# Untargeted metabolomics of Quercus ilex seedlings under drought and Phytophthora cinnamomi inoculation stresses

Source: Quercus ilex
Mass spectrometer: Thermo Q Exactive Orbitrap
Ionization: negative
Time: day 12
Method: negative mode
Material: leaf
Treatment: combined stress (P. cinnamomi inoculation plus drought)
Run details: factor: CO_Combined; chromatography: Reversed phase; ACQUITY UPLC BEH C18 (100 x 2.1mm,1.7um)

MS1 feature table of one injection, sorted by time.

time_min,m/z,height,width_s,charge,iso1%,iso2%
6.70,573.198,1.2e6,3,1,29,-
6.70,511.144,8.8e5,3,1,34,-
6.70,487.161,2.4e6,3,1,31,-
6.70,589.250,9.6e5,3,1,29,-
6.71,245.139,1.8e6,3,1,14,-
6.71,443.156,1.6e6,3,1,22,62
6.71,601.154,9.9e5,3,1,29,-
6.71,130.944,5.8e6,2,-,-,-
6.71,577.250,7.8e5,10,-,-,-
6.72,155.108,5.0e6,3,1,9,-
6.72,112.982,2.8e6,6,-,-,-
6.72,221.079,2.4e6,3,1,11,-
6.72,497.166,2.1e6,4,1,29,-
6.72,101.934,1.6e6,14,-,-,-
6.72,393.176,9.7e5,3,1,18,-
6.72,565.250,8.8e5,4,-,-,-
6.72,213.113,8.2e5,3,-,-,-
6.72,112.982,2.4e6,6,-,-,-
6.72,263.129,2.0e6,3,1,16,-
6.72,517.228,2.0e6,6,1,27,-
6.72,627.135,1.7e6,3,1,36,-
6.72,341.100,8.9e5,3,-,-,-
6.72,266.919,8.6e5,13,-,-,-
6.73,265.106,2.3e6,3,1,13,-
6.73,569.223,1.6e6,3,1,32,-
6.73,225.074,1.0e6,3,1,18,-
6.74,547.239,3.8e6,3,1,26,-
6.74,421.208,1.4e6,3,1,19,-
6.74,585.349,9.7e5,7,1,30,-
6.75,445.244,2.0e6,3,1,29,-
6.75,471.130,8.9e5,3,1,30,-
6.75,551.177,4.0e6,3,1,34,7
6.75,645.274,2.7e6,3,1,31,-
6.75,503.177,1.7e6,3,1,30,-
6.75,519.114,1.1e6,3,1,34,-
6.75,421.281,1.0e6,6,-,-,-
6.75,629.258,7.6e5,2,1,26,-
6.76,384.935,4.3e6,14,1,7,-
6.76,597.125,1.4e6,3,1,27,-
6.76,619.164,1.4e6,3,1,33,-
6.76,212.911,1.2e6,15,-,-,-
6.76,415.197,1.9e6,3,1,19,-
6.76,387.069,8.9e5,2,-,-,-
6.77,585.180,6.8e6,3,1,27,7
6.77,431.192,5.5e6,3,1,23,-
6.77,585.234,3.2e6,3,1,33,7
6.77,569.164,2.0e6,3,1,26,-
6.77,483.186,1.8e6,3,1,23,-
6.77,471.187,1.5e6,2,1,34,-
6.77,495.162,1.3e6,3,1,27,-
6.77,489.177,9.1e5,3,1,34,-
6.77,581.187,4.3e6,3,1,28,6
6.77,463.218,2.2e6,3,1,24,-
6.77,557.187,1.8e6,3,1,31,-
6.77,535.239,1.6e6,4,1,23,-
6.77,520.909,1.1e6,6,-,-,-
6.77,341.124,1.0e6,3,1,23,-
6.77,649.175,7.9e5,2,1,32,-
6.77,553.228,7.5e5,3,1,24,-
6.78,461.239,2.4e6,4,1,24,-
6.78,643.239,2.0e6,3,1,33,-
6.78,531.224,1.3e6,3,1,34,-
6.78,585.158,1.1e6,3,1,32,-
6.78,531.206,9.6e5,4,1,23,-
6.78,92.955,8.8e5,1,-,-,-
6.78,598.418,8.2e5,3,1,44,-
6.79,471.166,5.8e6,3,1,25,5
6.79,509.223,1.9e6,6,1,23,-
6.80,293.049,2.0e6,7,1,11,-
6.80,888.558,7.4e6,3,1,44,13
6.80,92.957,5.6e6,3,-,-,-
6.80,92.955,3.6e6,3,-,-,-
6.80,908.517,2.2e6,4,1,63,21
6.80,93.069,1.8e6,3,-,-,-
6.80,853.577,1.6e6,5,-,-,-
6.80,93.067,1.6e6,3,-,-,-
6.80,972.562,9.3e5,4,-,-,-
6.80,429.153,7.7e5,4,1,21,-
6.80,461.164,7.7e5,3,1,26,-
6.81,826.558,6.8e6,4,1,53,41
6.81,790.577,1.4e6,3,1,52,16
6.82,549.255,1.3e6,9,-,-,-
6.82,185.118,1.6e6,3,1,12,-
6.82,854.580,8.8e5,4,1,31,-
6.83,501.177,4.2e6,3,1,29,11
6.83,589.248,1.8e6,3,1,31,-
6.83,902.564,8.0e5,4,-,-,-
6.84,922.533,3.4e6,5,1,70,25
6.84,489.104,9.4e5,3,1,28,-
6.84,615.169,8.0e5,3,1,38,-
6.84,199.097,2.4e6,4,1,12,-
6.84,613.229,1.3e6,3,1,35,-
6.84,183.030,9.5e5,225,-,-,-
6.85,573.180,2.7e6,3,1,26,-
6.85,581.316,1.5e6,3,1,33,-
6.85,603.244,1.4e6,3,1,32,-
6.85,585.234,1.3e6,3,1,36,-
6.85,467.324,9.8e5,3,1,30,-
6.86,477.234,2.2e6,3,1,24,-
6.86,497.166,2.0e6,4,1,30,-
6.86,489.198,1.3e6,3,-,-,-
6.86,631.240,7.5e5,3,1,39,25
6.86,130.944,5.7e6,2,-,-,-
6.87,551.177,7.2e6,3,1,32,7
6.87,431.192,6.2e6,5,1,22,3
6.87,619.164,2.0e6,3,1,27,-
6.87,427.197,8.4e5,3,1,24,-
6.87,395.147,2.5e6,3,1,18,-
6.87,547.203,1.2e6,5,1,20,-
6.88,164.957,7.4e6,8,-,-,-
6.88,641.281,1.4e6,3,1,32,-
6.88,569.260,1.1e6,3,1,33,-
6.88,78.959,2.3e6,5,-,-,-
6.88,421.281,2.3e6,4,1,27,-
6.88,499.182,2.2e6,5,1,24,-
6.88,489.268,2.0e6,4,1,26,-
6.88,503.213,8.4e5,3,1,29,-
6.89,214.145,8.0e5,3,-,-,-
6.90,130.944,6.4e6,4,-,-,-
6.90,567.171,1.2e6,4,1,34,-
6.90,266.919,9.6e5,9,-,-,-
6.90,583.218,9.5e5,3,1,36,-
6.91,713.411,3.5e6,3,1,42,10
6.91,509.223,2.3e6,4,1,24,-
6.91,781.399,1.2e6,3,1,49,-
6.91,241.145,1.1e6,3,1,17,-
6.92,413.145,1.5e6,3,1,23,-
6.92,473.181,9.2e5,3,1,30,-
6.92,625.250,8.8e5,5,-,-,-
6.92,610.128,8.6e5,5,1,25,-
6.93,557.164,7.6e5,4,1,26,-
6.93,515.176,1.6e6,3,1,28,-
6.94,609.125,2.7e6,5,-,-,-
6.94,585.255,2.1e6,3,1,28,-
6.94,565.229,1.3e6,3,1,25,-
6.94,595.239,1.1e6,3,1,32,-
6.94,495.245,8.7e5,3,-,-,-
6.94,477.234,2.8e6,3,1,25,-
6.94,463.255,1.2e6,3,1,23,-
6.95,523.218,9.5e5,4,1,33,-
6.95,585.218,3.1e6,3,1,28,-
6.95,513.231,2.2e6,3,1,29,-
6.95,571.239,1.8e6,3,1,29,-
6.95,495.150,9.4e5,3,1,26,-
6.96,78.959,2.4e6,5,-,-,-
6.96,475.124,1.9e6,3,1,26,-
6.96,489.104,1.7e6,3,1,28,-
6.96,174.956,8.2e6,13,-,-,-
6.97,271.061,8.1e6,3,1,17,2
6.97,445.169,6.5e6,3,1,20,4
6.97,130.944,7.1e6,3,-,-,-
6.97,429.153,9.1e5,3,1,26,-
6.97,440.313,8.8e5,3,1,27,-
6.99,489.198,4.8e6,4,1,24,-
6.99,509.145,2.0e6,3,1,32,-
6.99,535.182,1.1e6,3,1,27,-
6.99,557.185,1.0e6,4,1,26,-
6.99,585.159,8.9e5,3,1,36,-
6.99,577.286,3.2e6,7,1,29,7
6.99,443.132,2.6e6,3,1,26,-
6.99,329.139,2.5e6,3,1,18,-
6.99,551.271,1.6e6,3,1,27,-
6.99,857.454,1.5e6,3,1,50,15
6.99,489.177,1.0e6,3,1,34,-
6.99,517.171,9.6e5,3,1,28,-
6.99,471.166,8.7e5,3,1,30,-
7.00,481.229,1.5e6,3,1,30,-
7.00,539.156,1.2e6,3,1,37,26
7.00,461.239,1.1e6,4,1,28,-
7.01,521.260,6.3e6,3,1,27,6
7.01,535.203,2.4e6,3,1,26,-
7.01,439.291,1.8e6,3,1,21,-
7.01,509.242,1.0e6,9,1,32,-
7.01,377.290,9.4e5,6,1,23,-
7.01,489.268,2.5e6,7,-,-,-
7.01,779.383,1.6e6,3,1,44,12
7.01,333.109,9.0e5,3,1,18,-
7.01,589.248,7.9e5,3,1,30,-
7.02,711.396,5.5e6,3,1,39,12
7.02,507.278,1.7e6,3,1,26,-
7.02,573.180,1.3e6,3,-,-,-
7.02,966.661,7.9e5,3,1,46,-
7.02,1017.658,2.8e6,3,1,55,22
7.02,519.244,2.6e6,3,1,27,-
7.02,939.642,2.6e6,3,1,58,45
7.02,1001.642,1.2e6,3,1,57,16
7.03,152.978,2.1e6,63,-,-,-
7.03,479.192,9.8e5,3,1,23,-
7.03,105.520,7.6e5,3,-,-,-
7.03,1035.617,1.2e6,3,1,62,27
7.04,461.109,9.1e5,3,1,24,-
7.05,809.302,1.2e6,3,1,48,22
7.05,513.197,2.3e6,3,1,24,-
7.05,567.172,2.0e6,4,1,30,-
7.05,567.338,1.0e6,6,-,-,-
7.05,627.190,9.1e5,3,1,29,-
7.06,491.213,9.4e6,3,1,24,4
7.06,559.200,3.0e6,3,1,26,-
7.06,567.114,1.4e6,3,1,27,-
7.06,445.207,8.7e5,3,1,24,-
